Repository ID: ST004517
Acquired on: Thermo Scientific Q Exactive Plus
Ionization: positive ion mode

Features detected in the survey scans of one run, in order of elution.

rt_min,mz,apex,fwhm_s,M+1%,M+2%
11.14,559.539,1.0e6,4,-,-
11.14,569.554,9.7e5,4,-,-
11.14,568.545,9.1e5,3,-,-
11.14,724.402,8.0e5,6,71,-
11.14,558.145,7.3e5,5,-,-
11.14,560.141,5.2e5,6,-,-
11.14,541.072,4.6e5,3,-,-
11.15,585.370,2.9e6,3,-,-
11.15,585.571,2.5e6,3,-,-
11.15,585.170,2.1e6,3,-,-
11.15,558.099,1.6e6,4,-,-
11.15,585.772,1.5e6,3,-,-
11.15,581.965,1.3e6,3,-,-
11.15,557.848,1.3e6,4,95,-
11.15,571.749,1.2e6,3,18,-
11.15,469.611,1.1e6,5,63,-
11.15,570.556,1.1e6,4,-,-
11.15,568.143,9.9e5,3,25,-
11.15,578.560,9.4e5,3,-,-
11.15,575.154,9.4e5,3,32,85
11.15,570.757,9.0e5,4,-,-
11.15,581.765,8.7e5,3,-,-
11.15,571.548,8.6e5,3,-,-
11.15,582.166,8.0e5,4,-,-
11.15,574.954,7.7e5,2,46,73
11.15,575.356,7.2e5,3,-,-
11.15,578.761,7.0e5,2,-,-
11.15,727.205,6.1e5,3,-,-
11.15,568.747,5.5e5,5,-,-
11.15,582.367,5.2e5,3,-,-
11.15,578.962,4.8e5,4,-,-
11.15,458.260,4.6e5,4,69,-
11.15,553.530,4.6e5,3,-,-
11.15,556.935,4.6e5,3,-,-
11.15,553.592,4.3e5,2,-,-
11.16,593.975,1.8e6,4,-,-
11.16,587.365,9.5e5,4,-,-
11.16,579.161,9.2e5,4,-,-
11.16,590.972,8.8e5,3,-,-
11.16,522.636,8.7e5,4,86,-
11.16,583.759,7.2e5,3,-,-
11.16,587.566,6.7e5,3,44,-
11.16,560.341,6.5e5,4,-,-
11.16,563.746,4.6e5,3,-,-
11.16,746.415,4.5e5,5,-,-
11.16,491.153,4.4e5,4,-,-
11.16,580.956,4.3e5,3,-,-
11.17,528.312,2.8e6,4,73,-
11.17,594.176,2.4e6,4,-,-
11.17,594.376,1.9e6,4,-,-
11.17,594.577,1.4e6,4,-,-
11.17,569.106,1.2e6,4,-,-
11.17,580.555,1.1e6,4,28,-
11.17,568.855,1.0e6,3,74,-
11.17,590.771,1.0e6,4,-,-
11.17,579.362,9.5e5,4,89,-
11.17,783.451,8.7e5,4,90,-
11.17,583.960,8.3e5,4,-,-
11.17,579.562,8.3e5,4,-,-
11.17,577.350,8.3e5,3,-,-
11.17,580.755,8.2e5,4,-,-
11.17,262.237,7.9e5,3,-,-
11.17,267.159,6.9e5,4,-,-
11.17,516.961,6.9e5,4,102,-
11.17,511.283,6.8e5,11,77,-
11.17,590.569,6.8e5,3,-,-
11.17,587.165,6.3e5,3,-,-
11.17,489.266,6.2e5,3,42,-
11.17,584.161,5.7e5,3,-,-
11.17,249.148,5.0e5,4,-,-
11.17,577.551,4.4e5,3,-,-
11.19,407.278,4.2e6,3,27,-
11.19,602.981,2.0e6,3,-,-
11.19,603.182,1.9e6,3,-,-
11.19,602.780,1.5e6,3,-,-
11.19,484.286,1.3e6,4,75,-
11.19,603.382,1.2e6,3,-,-
11.19,596.171,8.7e5,3,-,-
11.19,585.954,8.5e5,2,-,-
11.19,589.360,8.3e5,3,19,-
11.19,599.576,8.2e5,3,-,-
11.19,592.765,7.8e5,3,-,-
11.19,589.560,7.4e5,3,-,-
11.19,596.371,7.4e5,3,58,79
11.19,599.375,6.9e5,3,-,-
11.19,587.966,6.6e5,5,-,-
11.19,588.368,6.4e5,4,-,-
11.19,586.155,5.8e5,3,-,-
11.19,592.966,5.5e5,3,-,-
11.19,589.159,5.5e5,3,40,-
11.19,586.356,5.4e5,3,-,-
11.19,599.977,5.2e5,3,-,-
11.19,589.761,5.0e5,2,-,-
11.19,595.969,4.9e5,3,-,-
11.19,472.935,4.7e5,4,73,-
11.19,478.611,4.6e5,6,74,-
11.19,592.564,4.5e5,3,53,-
11.19,556.337,4.4e5,4,50,-
11.19,550.337,4.3e5,4,-,-
11.20,542.987,2.2e6,4,79,-
11.20,521.394,1.7e6,3,-,-
11.20,611.786,1.7e6,4,-,-
11.20,506.277,1.5e6,4,27,-
11.20,611.987,1.4e6,4,-,-
11.20,580.112,1.1e6,3,-,-
11.20,588.167,1.0e6,4,-,-
11.20,611.586,9.8e5,4,-,-
11.20,612.188,9.5e5,3,-,-
11.20,596.972,8.2e5,4,-,-
11.20,537.312,7.7e5,4,79,-
11.20,531.636,7.6e5,4,83,-
11.20,453.230,7.2e5,3,-,-
11.20,608.381,6.7e5,4,-,-
11.20,594.759,6.3e5,2,-,-
11.20,525.961,6.3e5,4,107,-
11.20,598.165,6.1e5,3,-,-
11.20,596.771,5.7e5,4,-,-
11.20,805.464,5.7e5,4,76,-
11.20,608.582,5.6e5,3,-,-
11.20,601.570,5.4e5,3,-,-
11.20,604.975,5.0e5,3,-,-
11.20,597.963,4.5e5,4,52,-
11.21,620.592,1.4e6,4,-,-
11.21,620.792,1.3e6,4,-,-
11.21,620.391,9.8e5,4,-,-
11.21,620.993,8.4e5,3,-,-
11.21,597.173,6.8e5,4,-,-
11.21,617.186,5.0e5,3,-,-
11.23,498.961,1.1e6,5,74,-
11.23,591.119,9.3e5,3,-,-
11.23,590.868,8.8e5,3,67,-
11.23,605.777,7.4e5,3,-,-
11.23,605.577,5.9e5,4,-,-
11.23,606.970,5.5e5,4,-,-
11.23,605.978,5.5e5,3,-,-
11.23,487.611,5.3e5,4,75,-
11.23,607.171,5.2e5,3,-,-
11.23,520.165,4.4e5,3,-,-
11.24,557.663,2.1e6,4,88,-
11.24,629.397,1.3e6,3,-,-
11.24,551.988,8.4e5,4,74,-
11.24,546.312,8.2e5,4,78,-
11.24,629.598,8.1e5,3,-,-
11.24,527.503,6.9e5,3,-,-
11.24,540.637,5.9e5,4,97,-
11.24,614.583,5.9e5,5,-,-
11.24,629.196,5.8e5,3,-,-
11.24,629.799,5.6e5,3,-,-
11.24,614.784,5.2e5,4,-,-
11.24,614.382,4.8e5,3,-,-
11.24,625.991,4.5e5,3,-,-
11.24,488.946,4.4e5,6,84,-
11.24,527.336,4.3e5,3,104,-
11.25,638.202,1.1e6,3,-,-
11.25,534.841,9.3e5,3,-,-
11.25,602.126,9.3e5,4,-,-
11.25,469.352,8.7e5,3,-,-
11.25,638.403,8.6e5,3,-,-
11.25,601.875,7.7e5,3,84,-
11.25,638.001,7.0e5,2,-,-
11.25,623.588,6.6e5,3,-,-
11.25,623.388,6.4e5,4,83,-
11.25,534.674,5.1e5,3,143,-
11.25,583.607,4.9e5,3,-,-
11.25,535.176,4.4e5,3,-,-
11.25,623.187,4.3e5,3,-,-
11.25,624.581,4.3e5,3,-,-
11.27,572.338,2.3e6,3,94,-
11.27,513.637,1.3e6,4,73,-
11.27,542.346,8.8e5,3,-,-
11.27,542.178,8.7e5,3,-,-
11.27,613.132,8.7e5,3,-,-
11.27,647.008,8.4e5,3,-,-
11.27,566.663,7.9e5,3,80,-
11.27,560.988,7.2e5,5,100,-
11.27,612.881,6.7e5,3,83,-
11.27,555.309,6.5e5,9,94,-
11.27,647.208,5.9e5,3,-,-
11.27,502.286,5.8e5,3,85,-
11.27,507.962,5.0e5,4,77,-
11.27,646.806,4.6e5,3,-,-
11.27,631.992,4.3e5,3,-,-
11.28,407.279,2.4e6,3,25,-
11.28,424.305,2.0e6,3,-,-
11.28,371.258,1.6e6,3,27,-
11.28,425.310,1.4e6,6,-,-
11.28,557.021,1.0e6,3,-,-
11.28,549.683,9.5e5,3,-,-
11.28,549.516,8.5e5,3,72,-
11.28,624.139,8.3e5,4,-,-
11.28,655.813,7.4e5,3,-,-
11.28,664.819,5.6e5,3,-,-
11.28,549.348,5.4e5,3,-,-
11.28,632.193,5.3e5,3,-,-
11.28,640.998,5.1e5,3,-,-
11.28,533.292,4.9e5,3,68,-
11.28,535.326,4.6e5,3,-,-
11.28,656.014,4.6e5,3,-,-
11.29,587.014,2.5e6,4,88,-
11.29,442.337,2.4e6,10,23,-
